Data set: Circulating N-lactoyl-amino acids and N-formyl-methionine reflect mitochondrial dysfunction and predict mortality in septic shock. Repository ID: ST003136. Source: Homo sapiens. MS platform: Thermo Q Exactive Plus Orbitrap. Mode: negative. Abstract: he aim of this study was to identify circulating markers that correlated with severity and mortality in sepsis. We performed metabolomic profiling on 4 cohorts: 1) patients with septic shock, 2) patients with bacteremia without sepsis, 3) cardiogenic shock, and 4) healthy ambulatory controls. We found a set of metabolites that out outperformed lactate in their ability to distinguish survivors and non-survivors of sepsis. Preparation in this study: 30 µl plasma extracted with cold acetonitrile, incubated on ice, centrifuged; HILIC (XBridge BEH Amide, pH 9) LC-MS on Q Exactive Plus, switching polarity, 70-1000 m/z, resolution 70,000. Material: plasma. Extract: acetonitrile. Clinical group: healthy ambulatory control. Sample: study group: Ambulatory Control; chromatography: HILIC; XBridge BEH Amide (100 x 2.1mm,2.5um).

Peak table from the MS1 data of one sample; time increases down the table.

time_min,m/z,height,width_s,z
2.01,198.114,3.9e4,30,-
2.01,358.133,3.7e4,16,-
2.01,464.315,3.5e4,22,-
2.01,328.122,3.5e4,16,-
2.01,163.051,3.4e4,11,-
2.01,143.916,3.3e4,11,-
2.01,162.023,3.3e4,31,-
2.01,636.388,3.2e4,10,-
2.01,638.405,3.0e4,8,-
2.01,253.069,2.8e4,11,-
2.03,93.035,4.5e5,24,-
2.03,391.286,2.6e5,24,1
2.03,610.373,7.6e4,15,-
2.03,561.312,5.5e4,18,-
2.03,385.208,4.6e4,13,-
2.03,410.987,3.8e4,5,-
2.03,649.366,3.5e4,14,-
2.03,88.049,3.2e4,16,-
2.03,313.079,3.2e4,72,-
2.03,177.019,2.9e4,20,-
2.05,451.165,4.5e4,24,-
2.05,115.033,2.9e4,15,-
2.05,165.894,2.9e4,17,-
2.09,885.550,2.4e5,11,1
2.09,157.102,1.1e5,35,-
2.09,222.765,7.9e4,17,-
2.09,285.708,5.6e4,12,-
2.09,333.653,5.3e4,11,-
2.09,167.852,5.1e4,19,-
2.09,287.705,4.5e4,6,-
2.09,263.150,4.4e4,14,-
2.09,327.660,3.5e4,7,-
2.09,242.970,3.2e4,5,-
2.09,210.104,3.1e4,14,-
2.11,189.004,6.2e5,12,1
2.11,337.004,1.7e5,13,1
2.11,461.082,1.5e5,10,1
2.11,127.040,1.5e5,25,-
2.11,268.930,1.5e5,12,-
2.11,179.844,1.3e5,14,-
2.11,331.655,1.1e5,12,-
2.11,329.657,1.0e5,12,-
2.11,243.765,8.8e4,13,-
2.11,114.986,7.5e4,16,-
2.11,296.687,7.4e4,11,-
2.11,294.688,7.1e4,10,-
2.11,245.763,5.1e4,12,-
2.11,605.338,4.5e4,18,-
2.11,298.685,4.5e4,11,-
2.11,241.767,4.3e4,12,-
2.11,220.894,4.2e4,8,-
2.11,857.518,3.7e4,6,-
2.11,628.361,3.5e4,25,-
2.11,417.052,3.5e4,14,-
2.11,205.901,3.4e4,6,-
2.11,398.063,3.4e4,28,-
2.11,162.920,3.2e4,14,-
2.11,80.920,3.2e4,14,-
2.11,248.768,2.9e4,14,-
2.11,292.691,2.8e4,6,-
2.13,182.825,5.9e5,12,-
2.13,574.252,4.0e5,14,-
2.13,115.004,3.5e5,12,-
2.13,160.843,1.8e5,10,-
2.13,161.009,1.7e5,12,-
2.13,270.928,1.5e5,12,-
2.13,181.842,1.2e5,16,-
2.13,604.281,1.2e5,13,1
2.13,577.253,1.1e5,13,-
2.13,600.248,1.1e5,13,-
2.13,602.263,1.0e5,13,-
2.13,158.845,9.7e4,11,-
2.13,218.896,8.9e4,10,-
2.13,600.269,8.2e4,14,-
2.13,303.681,6.7e4,14,-
2.13,177.870,5.4e4,8,-
2.13,415.054,4.6e4,14,-
2.13,861.550,4.4e4,11,-
2.13,176.905,3.4e4,12,-
2.13,228.954,3.1e4,11,-
2.13,603.288,3.1e4,11,-
2.13,371.007,2.9e4,10,-
2.13,347.050,2.8e4,10,-
2.13,442.054,2.8e4,13,-
2.15,180.827,3.1e5,12,-
2.15,184.823,3.0e5,12,-
2.15,162.841,9.2e4,10,-
2.15,371.609,7.6e4,11,-
2.15,224.763,6.3e4,17,-
2.15,301.683,5.4e4,14,-
2.15,198.799,5.2e4,12,-
2.15,114.936,5.0e4,26,-
2.15,220.767,3.6e4,17,-
2.15,207.051,3.5e4,22,-
2.15,345.156,3.0e4,30,-
2.17,117.019,3.0e5,13,-
2.17,176.850,6.4e4,14,-
2.17,216.898,4.1e4,10,-
2.17,102.038,3.7e4,58,-
2.17,200.797,3.4e4,8,-
2.17,349.048,3.3e4,10,-
2.17,94.038,3.1e4,18,-
2.17,257.078,3.0e4,13,-
2.17,226.956,3.0e4,8,-
2.19,375.605,3.9e5,12,-
2.19,576.249,3.7e5,14,-
2.19,377.603,2.3e5,11,-
2.19,397.060,1.4e5,33,-
2.19,181.928,1.3e5,12,-
2.19,598.252,1.3e5,13,1
2.19,232.975,1.2e5,12,-
2.19,179.930,1.2e5,12,-
2.19,230.977,9.5e4,10,-
2.19,80.915,8.6e4,12,-
2.19,305.187,7.3e4,20,-
2.19,379.601,6.5e4,11,-
2.19,178.847,5.3e4,12,-
2.19,350.151,5.0e4,33,-
2.19,506.324,4.4e4,25,-
2.19,225.113,3.7e4,30,-
2.19,201.015,3.7e4,12,-
2.19,160.922,3.6e4,13,-
2.19,601.251,3.4e4,11,-
2.19,118.911,3.2e4,16,-
2.19,211.061,2.9e4,12,-
2.21,423.069,7.6e5,20,1
2.21,583.381,4.9e5,28,-
2.21,581.366,4.7e5,30,-
2.21,565.363,3.2e5,28,-
2.21,563.347,3.0e5,25,1
2.21,373.607,2.6e5,12,-
2.21,147.066,1.5e5,18,-
2.21,626.346,1.4e5,27,-
2.21,585.331,1.2e5,28,1
2.21,604.362,1.1e5,29,1
2.21,575.255,1.0e5,14,-
2.21,602.285,9.2e4,13,-
2.21,169.850,8.0e4,17,-
2.21,199.134,7.9e4,18,-
2.21,113.061,6.7e4,23,-
2.21,504.308,5.7e4,28,-
2.21,425.137,5.1e4,11,-
2.21,622.252,5.1e4,13,-
2.21,624.249,4.6e4,12,-
2.21,566.346,4.4e4,34,-
2.21,305.679,3.9e4,13,-
2.21,120.909,3.3e4,16,-
2.21,197.057,3.3e4,8,-
2.21,467.195,3.1e4,19,-
2.23,151.051,7.5e5,10,1
2.23,211.072,4.4e5,12,-
2.23,111.020,2.4e5,12,-
2.23,603.350,2.1e5,28,-
2.23,119.050,1.1e5,22,-
2.23,373.177,4.0e4,11,-
2.23,116.934,2.8e4,31,-
2.25,273.972,7.5e5,10,1
2.25,176.002,3.4e4,17,-
2.25,103.029,2.8e4,13,-
2.27,566.366,8.4e4,28,-
2.27,319.005,6.0e4,7,-
2.27,449.255,5.9e4,13,-
2.27,321.002,4.2e4,7,-
2.27,163.897,2.9e4,6,-
2.27,178.062,2.8e4,22,-
2.27,717.455,2.7e4,12,-
2.29,194.036,5.6e4,12,-
2.29,172.142,4.0e4,22,-
2.29,108.020,3.2e4,13,-
2.29,135.895,3.2e4,5,-
2.29,740.452,2.9e4,11,-
2.31,134.895,3.1e5,7,-
2.31,254.623,2.2e5,18,-
2.31,102.028,1.8e5,16,-
2.31,177.128,1.7e5,18,-
2.31,113.036,1.1e5,12,-
2.31,105.038,9.3e4,19,-
2.31,136.892,8.3e4,7,-
2.31,91.056,5.7e4,17,-
2.31,101.021,2.8e4,10,-
2.33,561.331,3.7e5,25,1
2.33,716.451,9.0e4,16,-
2.33,526.293,8.9e4,17,1
2.33,199.109,8.9e4,12,-
2.33,140.986,6.6e4,18,-
2.33,389.100,5.9e4,11,-
2.33,453.080,5.4e4,22,-
2.33,183.027,5.0e4,17,-
2.33,566.384,5.0e4,8,-
2.33,243.100,3.9e4,14,-
2.33,311.223,3.5e4,30,-
2.33,436.284,3.3e4,11,-
2.33,161.028,2.9e4,17,-
2.35,524.278,6.5e5,17,1
2.35,556.326,4.3e5,17,-
2.35,124.040,3.5e5,19,1
2.35,540.331,2.2e5,25,1
2.35,132.075,1.6e5,22,-
2.35,530.302,1.5e5,11,1
2.35,580.325,1.2e5,16,-
2.35,106.044,1.1e5,16,-
2.35,167.083,7.8e4,14,-
2.35,175.059,7.6e4,19,-
2.35,197.082,6.9e4,18,-
2.35,596.358,6.7e4,11,-
2.35,303.121,6.3e4,20,-
2.35,576.331,5.9e4,23,-
2.35,139.051,5.0e4,17,-
2.35,120.057,4.1e4,49,-
2.35,106.047,3.6e4,13,-
2.35,564.331,3.5e4,26,-
2.35,259.130,3.3e4,8,-
2.35,78.959,2.9e4,19,-
2.35,213.113,2.7e4,20,-
2.37,480.310,4.6e5,24,1
2.37,129.019,2.4e5,19,-
2.37,223.134,9.5e4,27,-
2.37,409.236,7.4e4,19,1
2.37,239.079,6.0e4,11,-
2.37,317.107,5.6e4,20,-
2.37,242.985,5.0e4,110,-
2.37,636.350,4.5e4,20,-
2.41,174.056,7.2e5,21,-
2.41,194.039,5.8e4,13,-
2.41,535.315,5.1e4,22,-
2.41,275.055,4.9e4,10,-
2.41,431.218,3.6e4,10,-
2.41,143.021,3.5e4,33,-
2.41,554.310,3.1e4,30,-
2.41,160.040,2.8e4,16,-
2.43,130.066,4.6e5,19,-
2.43,478.294,3.9e5,22,1
2.43,552.331,2.7e5,25,1
2.43,502.295,6.5e4,17,-
2.43,540.365,5.8e4,21,-
2.43,374.255,4.9e4,24,-
2.43,460.162,2.9e4,25,-
2.43,279.024,2.7e4,8,-
2.45,150.056,6.3e5,15,1
2.45,171.139,3.5e5,35,-
2.45,526.315,2.2e5,24,1
2.45,498.263,9.0e4,16,1
2.45,216.028,5.6e4,7,-
2.45,165.033,5.1e4,10,-
2.45,322.202,4.9e4,12,-
2.45,289.106,4.3e4,15,-
2.47,509.300,4.8e4,22,-
2.47,195.043,3.1e4,17,-
2.49,263.044,1.9e5,9,-
2.49,265.041,5.9e4,7,-
2.51,476.278,8.6e5,19,1
2.51,187.024,2.9e5,10,-
2.51,169.123,2.4e5,27,1
2.51,353.073,1.1e5,9,-
2.51,143.916,4.6e4,27,-
2.51,249.024,4.4e4,7,-
2.51,295.191,4.3e4,23,-
2.51,162.056,3.8e4,18,-
2.51,528.294,3.6e4,7,-
2.51,220.887,3.6e4,53,-
2.51,196.038,3.2e4,9,-
2.53,452.278,6.2e5,19,1
2.53,204.067,6.0e5,19,1
2.53,145.051,5.2e5,10,1
2.53,111.020,2.8e5,10,-
2.53,85.066,2.3e5,10,-
2.53,254.623,1.3e5,7,-
2.53,379.189,1.2e5,23,-
2.53,199.098,1.2e5,15,-
2.53,159.066,1.2e5,11,-
2.53,175.098,1.1e5,19,-
2.53,181.051,1.0e5,22,-
2.53,512.269,9.4e4,9,-
2.53,122.036,8.2e4,13,-
2.53,200.075,7.4e4,18,-
2.53,110.036,7.3e4,21,-
2.53,213.056,6.8e4,26,-
2.53,309.207,6.5e4,23,-
2.53,474.262,6.4e4,21,-
2.53,283.119,6.3e4,9,-
2.53,195.139,6.1e4,12,-
2.53,182.989,6.0e4,24,-
2.53,229.145,5.8e4,23,-
2.53,168.030,5.5e4,11,-
2.53,287.089,5.4e4,9,-
2.53,273.044,4.9e4,7,-
2.53,227.016,4.9e4,10,-
2.53,269.027,4.8e4,9,-
2.53,239.129,4.7e4,12,-
2.53,196.025,4.6e4,12,-
2.53,140.010,4.6e4,13,-
2.53,272.169,4.3e4,16,-
2.53,99.926,4.2e4,28,-
2.53,135.097,4.2e4,13,-
2.53,195.066,4.2e4,11,-
2.53,150.018,4.0e4,6,-
2.53,108.022,3.9e4,10,-
2.53,221.058,3.6e4,17,-
2.53,381.186,3.6e4,24,-
2.53,255.160,3.4e4,13,-
2.53,372.239,2.9e4,21,-
2.53,123.045,2.8e4,21,-
2.55,236.093,4.1e5,11,1
2.55,145.087,3.4e5,10,-
2.55,166.039,2.6e5,9,-
2.55,135.045,2.5e5,16,-
2.55,203.129,2.3e5,13,-
2.55,88.004,2.0e5,11,-
2.55,227.067,1.8e5,10,-
2.55,179.038,1.8e5,29,-
2.55,206.082,1.6e5,14,-
2.55,241.087,1.6e5,11,-
2.55,106.059,1.2e5,13,-
2.55,287.612,1.1e5,7,2
2.55,187.098,1.1e5,15,-
2.55,469.226,9.8e4,9,-
2.55,258.044,8.6e4,11,-
2.55,143.083,8.4e4,10,-
2.55,227.129,8.1e4,11,-
2.55,181.087,8.0e4,10,-
2.55,120.017,7.6e4,11,-
2.55,227.092,6.4e4,13,-
2.55,247.045,6.0e4,10,-
2.55,256.628,5.2e4,6,-
2.55,194.940,5.0e4,9,-
2.55,243.160,4.9e4,10,-
2.55,167.108,4.5e4,21,-
2.55,242.103,4.4e4,17,-
2.55,185.046,4.2e4,18,-
2.55,160.106,4.1e4,6,-
2.55,177.113,4.1e4,6,-
2.55,175.985,3.7e4,10,-
2.55,205.034,3.7e4,7,-
2.55,453.180,3.6e4,13,-
2.55,184.000,3.6e4,11,-
2.55,149.025,3.6e4,10,-
2.55,270.935,3.5e4,6,-
2.55,192.958,3.4e4,7,-
2.55,125.072,3.3e4,7,-
2.55,156.005,3.3e4,13,-
2.55,168.067,3.3e4,11,-
2.55,283.167,3.3e4,16,-
2.55,231.160,3.1e4,16,-
2.55,179.035,3.0e4,14,-
2.57,76.970,6.7e5,11,-
2.57,89.025,5.9e5,105,-
2.57,75.009,5.1e5,13,-
2.57,269.151,5.1e5,25,1
2.57,103.015,5.1e5,9,-
2.57,196.994,4.9e5,11,-
2.57,343.213,4.7e5,14,1
2.57,170.082,4.0e5,11,1
2.57,154.947,3.9e5,11,-
2.57,209.046,3.5e5,14,1
2.57,265.108,2.7e5,11,1
2.57,95.980,2.4e5,11,-
2.57,293.176,2.4e5,16,1
2.57,218.030,2.1e5,15,-
2.57,127.999,2.0e5,16,-
2.57,96.978,1.7e5,11,-
2.57,232.925,1.5e5,7,-
2.57,213.086,1.4e5,7,-
2.57,471.242,1.4e5,10,1
2.57,295.112,1.4e5,9,-
2.57,403.140,1.4e5,16,-
2.57,253.108,1.3e5,10,-
2.57,283.192,1.3e5,15,1
2.57,265.144,1.2e5,12,-
2.57,143.071,1.1e5,23,-
2.57,514.284,1.1e5,11,1
2.57,328.162,1.1e5,7,-
2.57,201.113,9.7e4,12,-
2.57,166.984,9.6e4,13,-
2.57,169.087,9.0e4,9,-
2.57,289.617,8.7e4,10,-
2.57,489.140,8.4e4,16,1
2.57,195.114,8.4e4,13,-
2.57,319.191,8.3e4,12,-
2.57,165.019,8.1e4,49,-
2.57,343.112,8.0e4,11,1
2.57,99.045,8.0e4,24,-
2.57,156.001,7.0e4,18,-
2.57,186.077,7.0e4,13,-
2.57,202.054,6.3e4,12,-
2.57,450.263,6.2e4,10,-
2.57,314.928,6.1e4,6,-
2.57,172.098,5.9e4,12,-
2.57,112.999,5.8e4,15,-
2.57,127.076,5.7e4,15,-
2.57,775.679,5.5e4,11,-
2.57,367.049,5.4e4,12,-
2.57,201.077,5.3e4,20,-
2.57,97.030,5.3e4,17,-
2.57,161.082,4.7e4,21,-
2.57,241.120,4.6e4,15,-
2.57,135.012,4.5e4,9,-
2.57,341.124,4.5e4,11,-
2.57,167.035,4.4e4,36,-
2.57,221.030,4.3e4,5,-
2.57,198.991,4.3e4,9,-
